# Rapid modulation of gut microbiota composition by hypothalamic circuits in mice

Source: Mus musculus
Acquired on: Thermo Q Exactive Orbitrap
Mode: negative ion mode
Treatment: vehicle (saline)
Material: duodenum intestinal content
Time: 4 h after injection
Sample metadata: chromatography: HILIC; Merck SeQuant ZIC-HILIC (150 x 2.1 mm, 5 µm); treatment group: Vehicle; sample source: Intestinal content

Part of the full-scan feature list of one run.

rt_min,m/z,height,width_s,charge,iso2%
17.14,233.930,3.2e4,16,-,-
17.14,135.052,3.2e4,39,-,-
17.19,164.958,5.9e4,170,-,-
17.19,84.010,5.0e4,71,-,-
17.19,221.903,2.6e4,29,-,-
17.19,172.942,2.3e4,26,-,-
17.24,91.028,3.7e5,16,-,-
17.24,62.985,3.9e4,208,-,-
17.24,82.947,3.7e4,38,-,-
17.24,73.030,2.8e4,45,-,-
17.30,88.989,5.7e4,122,-,-
17.30,94.973,5.3e4,74,-,-
17.35,289.068,5.3e4,282,-,-
17.46,68.996,3.7e5,48,-,-
17.46,136.864,9.6e4,51,-,-
17.46,236.005,5.8e4,64,-,-
17.46,84.944,4.9e4,90,-,-
17.51,248.922,1.9e5,135,-,-
17.51,237.951,3.8e4,99,-,-
17.56,282.121,1.9e5,10,-,-
17.56,308.162,7.2e4,13,-,-
17.56,146.925,5.2e4,173,-,-
17.56,103.005,4.4e4,22,-,-
17.62,91.028,4.4e5,19,-,-
17.62,90.982,2.9e5,16,-,-
17.67,268.105,1.8e5,19,-,-
17.67,91.019,9.0e4,54,-,-
17.67,134.001,3.7e4,45,-,-
17.72,211.084,1.9e5,16,-,-
17.72,255.822,3.4e4,13,-,-
17.78,241.095,2.4e5,26,-,-
17.78,287.172,1.1e5,13,-,-
17.78,92.011,1.0e5,106,-,-
17.78,91.024,5.9e4,19,-,-
17.78,274.079,5.9e4,16,-,-
17.78,131.047,4.8e4,90,-,-
17.78,224.042,3.1e4,51,-,-
17.83,176.918,1.6e5,13,-,-
17.83,91.029,7.0e4,32,-,-
17.83,198.900,6.2e4,13,-,-
17.94,244.142,2.4e5,13,-,-
17.94,114.991,4.2e4,38,-,-
17.94,91.044,3.7e4,32,-,-
17.99,317.183,7.5e4,19,-,-
17.99,243.899,2.8e4,42,-,-
18.04,88.041,7.7e4,26,-,-
18.04,92.929,4.5e4,77,-,-
18.04,342.142,4.4e4,19,-,-
18.04,248.078,4.0e4,35,-,-
18.04,229.938,3.8e4,42,-,-
18.04,91.097,3.7e4,42,-,-
18.04,210.932,3.2e4,93,-,-
18.04,450.286,2.5e4,26,-,-
18.10,274.152,3.2e5,13,-,-
18.10,347.194,2.0e5,13,-,-
18.10,228.999,1.9e5,45,-,-
18.10,148.045,1.7e5,71,-,-
18.10,145.951,4.7e4,54,-,-
18.10,325.239,3.3e4,22,-,-
18.15,123.063,1.1e5,16,-,-
18.15,230.126,7.8e4,13,-,-
18.15,154.059,5.2e4,54,-,-
18.15,151.062,5.2e4,48,-,-
18.15,90.991,4.6e4,22,-,-
18.15,116.909,4.3e4,80,-,-
18.15,169.063,2.6e4,32,-,-
18.20,303.167,1.4e5,22,-,-
18.20,366.163,3.7e4,19,-,-
18.26,216.136,6.8e5,13,-,-
18.26,90.981,4.3e5,45,-,-
18.26,74.025,4.9e4,112,-,-
18.31,68.996,3.3e5,22,-,-
18.31,157.977,1.2e5,135,-,-
18.31,182.983,1.1e5,35,-,-
18.31,91.991,5.6e4,45,-,-
18.31,255.010,2.7e4,22,-,-
18.36,257.820,3.9e4,19,-,-
18.36,84.991,3.8e4,93,-,-
18.42,570.228,1.3e5,16,-,-
18.42,226.065,5.3e4,209,-,-
18.42,346.056,5.0e4,106,-,-
18.42,135.052,3.8e4,19,-,-
18.47,246.146,6.1e5,16,-,-
18.47,309.142,1.3e5,13,-,-
18.47,314.134,9.5e4,13,-,-
18.52,202.120,3.1e5,13,-,-
18.52,182.986,3.1e5,22,-,-
18.52,140.037,5.4e4,157,-,-
18.52,62.985,5.3e4,106,-,-
18.52,84.944,5.2e4,45,-,-
18.52,401.292,3.3e4,45,-,-
18.58,260.136,4.4e5,13,-,-
18.58,124.042,8.3e4,51,-,-
18.58,69.009,3.8e4,279,-,-
18.58,224.042,3.1e4,13,-,-
18.63,82.947,5.7e4,96,-,-
18.63,185.094,5.4e4,38,-,-
18.63,156.068,3.8e4,32,-,-
18.63,239.078,2.0e4,23,-,-
18.68,91.015,1.1e5,16,-,-
18.68,259.141,1.0e5,16,-,-
18.74,216.136,9.9e4,16,-,-
18.74,177.041,3.4e4,19,-,-
18.79,273.157,1.3e5,16,-,-
18.79,158.083,1.0e5,22,-,-
18.79,125.026,9.6e4,13,-,-
18.79,131.073,7.7e4,549,-,-
18.79,192.067,5.5e4,42,-,-
18.79,170.945,3.7e4,141,-,-
18.79,136.911,3.6e4,39,-,-
18.79,209.920,3.4e4,42,-,-
18.84,182.998,1.1e5,106,-,-
18.84,289.151,7.5e4,19,-,-
18.84,178.978,5.2e4,228,-,-
18.84,137.047,4.5e4,61,-,-
18.90,232.131,4.5e5,16,-,-
18.90,68.996,3.3e5,32,-,-
18.90,627.251,7.8e4,19,-,-
18.90,181.948,4.1e4,138,-,-
18.90,295.228,3.5e4,64,-,-
18.95,91.027,3.1e5,83,-,-
18.95,159.987,3.8e4,51,-,-
18.95,185.013,3.0e4,26,-,-
18.95,264.934,2.5e4,23,-,-
19.01,126.021,5.2e4,61,-,-
19.01,115.016,3.8e4,39,-,-
19.01,182.898,3.2e4,29,-,-
19.01,229.156,3.1e4,29,-,-
19.06,91.022,9.4e4,32,-,-
19.06,90.911,3.8e4,16,-,-
19.06,401.292,3.1e4,65,-,-
19.11,94.973,6.5e4,112,-,-
19.11,187.099,5.5e4,55,-,-
19.11,213.911,4.9e4,154,-,-
19.11,325.239,3.6e4,45,-,-
19.11,172.942,2.3e4,19,-,-
19.17,68.996,2.9e5,16,-,-
19.17,82.947,4.7e4,90,-,-
19.17,162.984,4.0e4,36,-,-
19.22,159.973,9.1e4,186,-,-
19.22,88.989,4.5e4,26,-,-
19.27,90.980,3.3e5,16,-,-
19.27,170.834,2.9e5,23,-,-
19.27,172.831,1.3e5,26,-,-
19.27,104.955,6.8e4,132,-,-
19.27,174.830,6.4e4,26,-,-
19.27,84.991,4.1e4,42,-,-
19.27,164.948,3.8e4,68,-,-
19.27,143.036,3.2e4,68,-,-
19.27,316.949,3.2e4,32,-,-
19.33,168.837,1.6e5,23,-,-
19.33,197.853,1.3e5,19,-,-
19.33,195.856,1.0e5,19,-,-
19.33,91.020,8.7e4,23,-,-
19.33,125.037,2.8e4,26,-,-
19.38,181.939,9.1e4,199,-,-
19.38,73.030,3.5e4,39,-,-
19.38,187.874,3.5e4,13,-,-
19.38,191.930,2.8e4,35,-,-
19.44,68.996,2.9e5,16,-,-
19.44,238.932,3.5e4,55,-,-
19.44,144.925,3.4e4,29,-,-
19.44,304.236,3.2e4,52,-,-
19.44,216.885,2.8e4,23,-,-
19.49,241.899,4.7e5,81,-,-
19.49,146.973,5.4e4,45,-,-
19.49,156.068,5.0e4,26,-,-
19.49,128.879,4.5e4,23,-,-
19.49,182.897,4.3e4,29,-,-
19.49,265.950,4.3e4,183,-,-
19.49,226.910,2.9e4,55,-,-
19.49,174.042,2.8e4,19,-,-
19.54,204.925,7.0e4,67,-,-
19.54,145.951,5.4e4,84,-,-
19.54,88.005,4.5e4,19,-,-
19.54,343.894,4.3e4,48,-,-
19.54,190.019,3.9e4,48,-,-
19.54,239.904,3.8e4,35,-,-
19.54,248.887,3.8e4,58,-,-
19.54,315.833,3.3e4,39,-,-
19.60,160.041,4.4e4,61,-,-
19.60,144.047,3.3e4,100,-,-
19.60,163.930,2.9e4,32,-,-
19.60,74.025,2.5e4,13,-,-
19.65,91.015,1.9e5,13,-,-
19.65,90.911,4.7e4,19,-,-
19.65,178.921,3.9e4,135,-,-
19.70,216.877,8.1e5,84,-,-
19.70,243.899,2.1e5,74,-,-
19.70,143.866,1.1e5,74,-,-
19.70,225.000,7.1e4,58,-,-
19.70,137.037,6.0e4,29,-,-
19.70,188.896,5.9e4,74,-,-
19.70,118.905,5.5e4,257,-,-
19.70,316.921,4.5e4,81,-,-
19.70,173.058,4.3e4,68,-,-
19.70,114.991,4.2e4,68,-,-
19.70,240.902,4.0e4,35,-,-
19.70,183.849,3.7e4,48,-,-
19.76,91.028,4.6e5,55,-,-
19.76,190.859,9.3e4,93,-,-
19.76,135.922,3.8e4,100,-,-
19.76,177.042,2.9e4,42,-,-
19.81,91.022,9.3e4,103,-,-
19.81,88.989,5.3e4,32,-,-
19.81,187.874,4.4e4,23,-,-
19.81,129.032,3.1e4,32,-,-
19.86,229.006,7.2e4,215,-,-
19.86,92.929,5.6e4,71,-,-
19.86,209.920,3.9e4,64,-,-
19.86,243.062,3.2e4,26,-,-
19.86,170.885,2.4e4,42,-,-
19.92,68.996,2.9e5,26,-,-
19.92,197.808,6.1e4,35,-,-
19.92,246.988,5.4e4,225,-,-
19.92,178.978,4.6e4,26,-,-
19.92,146.961,4.5e4,26,-,-
19.97,191.856,6.5e5,87,-,-
19.97,159.880,5.2e5,84,-,-
19.97,212.885,2.0e5,81,-,-
19.97,122.895,1.4e5,71,-,-
19.97,90.993,1.4e5,39,-,-
19.97,255.822,1.3e5,68,-,-
19.97,231.944,1.0e5,87,-,-
19.97,182.997,8.6e4,38,-,-
20.03,186.898,1.8e5,74,-,-
20.03,90.983,1.7e5,10,-,-
20.03,245.895,8.9e4,90,-,-
20.03,163.874,7.0e4,48,-,-
20.03,209.949,6.5e4,74,-,-
20.03,259.816,4.8e4,74,-,-
20.03,160.840,4.5e4,23,-,-
20.08,161.877,3.2e5,87,-,-
20.08,96.010,4.7e4,106,-,-
20.08,172.942,3.7e4,39,-,-
20.08,187.935,3.2e4,19,-,-
20.13,185.866,4.0e5,87,-,-
20.13,141.869,2.1e5,77,-,-
20.13,257.819,1.5e5,74,-,-
20.13,168.888,1.1e5,74,-,-
20.13,215.881,7.6e4,97,-,-
20.13,124.985,5.7e4,97,-,-
20.13,73.971,4.6e4,183,-,-
20.13,195.812,4.5e4,35,-,-
20.13,112.042,4.4e4,26,-,-
20.13,136.911,3.9e4,55,-,-
20.13,162.983,3.5e4,16,-,-
20.13,451.271,2.7e4,35,-,-
20.19,130.088,5.7e5,13,-,-
20.19,209.067,2.0e5,23,-,-
20.19,148.045,1.5e5,26,-,-
20.19,219.015,9.7e4,19,-,-
20.19,146.984,7.9e4,48,-,-
20.19,157.884,4.8e4,87,-,-
20.19,343.894,3.1e4,51,-,-
20.24,91.027,1.9e5,29,-,-
20.24,128.879,4.4e4,90,-,-
20.24,187.098,4.3e4,54,-,-
20.24,74.025,3.8e4,54,-,-
20.24,327.095,2.5e4,32,-,-
20.29,213.884,1.0e5,32,-,-
20.29,189.932,9.2e4,64,-,-
20.29,141.032,3.2e4,67,-,-
20.35,68.996,3.0e5,32,-,-
20.35,130.063,7.0e4,19,-,-
20.35,186.865,6.8e4,32,-,-
20.35,198.908,5.4e4,42,-,-
20.35,182.897,3.6e4,35,-,-
20.40,90.980,3.7e5,16,-,-
20.40,327.921,6.5e4,61,-,-
20.40,137.047,5.0e4,48,-,-
20.40,188.973,4.9e4,42,-,-
20.40,236.953,3.4e4,29,-,-
20.40,248.888,2.8e4,26,-,-
20.45,276.924,6.4e4,51,-,-
20.45,348.940,4.8e4,19,-,-
20.45,129.032,3.9e4,38,-,-
20.45,139.005,3.8e4,32,-,-
20.45,155.047,3.0e4,35,-,-
20.45,248.077,2.5e4,13,-,-
20.51,181.918,1.1e5,51,-,-
20.51,182.983,7.7e4,45,-,-
20.51,378.918,4.5e4,29,-,-
20.51,113.026,4.1e4,80,-,-
20.56,191.947,4.5e5,51,-,-
20.56,164.928,2.1e5,48,-,-
20.56,158.058,2.0e5,244,-,-
20.56,304.914,2.0e5,26,-,-
20.56,90.993,9.5e4,16,-,-
20.56,286.969,9.2e4,48,-,-
20.56,321.904,6.6e4,32,-,-
20.56,372.901,6.5e4,22,-,-
20.56,166.925,6.0e4,45,-,-
20.56,243.062,2.7e4,22,-,-
20.61,242.943,3.4e5,51,-,-
20.61,225.927,2.7e5,70,-,-
20.61,208.937,2.3e5,51,-,-
20.61,218.983,1.6e5,48,-,-
20.61,146.962,1.5e5,26,-,-
20.61,178.950,6.9e4,29,-,-
20.61,320.886,6.5e4,54,-,-
20.61,232.915,5.0e4,58,-,-
20.61,303.960,3.8e4,48,-,-
20.61,304.236,3.0e4,19,-,-
20.61,354.957,3.0e4,26,-,-
20.67,259.933,1.3e5,58,-,-
20.67,310.931,1.2e5,58,-,-
20.67,235.972,8.7e4,58,-,-
20.67,115.016,5.9e4,58,-,-
20.67,162.983,4.3e4,61,-,-
20.72,182.981,9.5e4,74,-,-
20.72,338.894,4.1e4,29,-,-
20.72,126.021,3.4e4,51,-,-
20.72,192.067,3.2e4,38,-,-
20.77,62.985,3.8e4,29,-,-
20.83,94.012,6.8e4,410,-,-
20.88,90.980,1.9e5,13,-,-
20.88,90.993,1.7e5,26,-,-
20.88,94.973,6.5e4,38,-,-
20.88,159.987,2.7e4,42,-,-
20.88,224.042,2.1e4,32,-,-
20.93,91.028,4.3e5,42,-,-
20.93,235.926,2.7e4,35,-,-
20.99,92.035,8.0e4,494,-,-
20.99,143.036,4.6e4,55,-,-
20.99,210.932,4.5e4,80,-,-
20.99,146.924,4.2e4,55,-,-
20.99,154.059,2.9e4,29,-,-
21.04,146.973,5.4e4,35,-,-
21.09,90.981,4.3e5,71,-,-
21.09,154.063,3.1e4,32,-,-
21.15,182.980,8.2e4,26,-,-
21.15,467.302,5.2e4,19,-,-
21.15,170.885,4.2e4,32,-,-
21.20,130.063,2.5e4,19,-,-
21.25,91.014,1.2e5,45,-,-
21.25,115.041,6.3e4,61,-,-
21.25,188.934,6.0e4,55,-,-
21.25,124.892,4.5e4,42,-,-
21.31,188.859,3.3e4,32,-,-
21.36,68.996,3.2e5,42,-,-
21.36,228.065,5.4e4,61,-,-
21.36,142.997,4.7e4,48,-,-
21.36,84.944,4.3e4,23,-,-
21.36,82.947,3.4e4,45,-,-
21.42,255.822,1.6e5,26,-,-
21.42,197.809,1.4e5,26,-,-
21.42,187.853,5.1e4,55,-,-
21.42,213.917,4.7e4,26,-,-
21.42,118.905,4.3e4,112,-,-
21.42,131.047,3.9e4,32,-,-
21.42,172.942,3.9e4,45,-,-
21.42,218.877,3.4e4,13,-,-
21.47,195.812,1.2e5,35,-,-
21.47,160.041,5.4e4,93,-,-
21.47,185.094,4.0e4,55,-,-
21.52,170.834,1.1e5,64,-,-
21.52,142.983,6.0e4,51,-,-
21.52,213.912,5.7e4,360,-,-
21.52,195.856,5.7e4,48,-,-
21.52,88.005,4.5e4,29,-,-
21.52,185.846,3.8e4,74,-,-
21.52,226.910,2.9e4,26,-,-
21.58,181.948,4.5e4,106,-,-
21.58,155.875,3.7e4,51,-,-
21.58,325.239,2.9e4,35,-,-
21.58,169.088,2.2e4,35,-,-
21.63,88.989,5.1e4,80,-,-
21.63,62.985,3.9e4,74,-,-
21.63,236.954,3.6e4,42,-,-
21.68,91.014,1.1e5,26,-,-
21.68,91.021,8.2e4,48,-,-
21.68,116.908,3.7e4,93,-,-
21.68,130.063,3.3e4,22,-,-
21.79,90.981,4.6e5,26,-,-
21.79,172.831,6.7e4,80,-,-
21.79,181.939,5.6e4,128,-,-
21.79,115.016,4.5e4,39,-,-
21.84,84.944,4.8e4,22,-,-
21.84,137.047,4.0e4,87,-,-
21.90,91.027,3.2e5,29,-,-
21.90,168.837,1.1e5,22,-,-
21.90,228.065,5.4e4,67,-,-
21.90,343.894,3.9e4,42,-,-
21.95,174.003,3.2e5,212,-,-
21.95,180.974,1.9e5,408,-,-
21.95,83.026,1.4e5,32,-,-
21.95,94.973,7.9e4,99,-,-
21.95,238.932,5.6e4,67,-,-
21.95,146.029,5.5e4,157,-,-
21.95,125.037,5.5e4,71,-,-
21.95,226.066,5.1e4,32,-,-
21.95,114.991,4.7e4,32,-,-
21.95,248.887,4.6e4,64,-,-
21.95,191.863,4.5e4,26,-,-
21.95,82.947,4.2e4,61,-,-
21.95,304.236,4.0e4,16,-,-
21.95,196.948,3.8e4,16,-,-
21.95,126.021,3.7e4,48,-,-
21.95,235.927,3.6e4,22,-,-
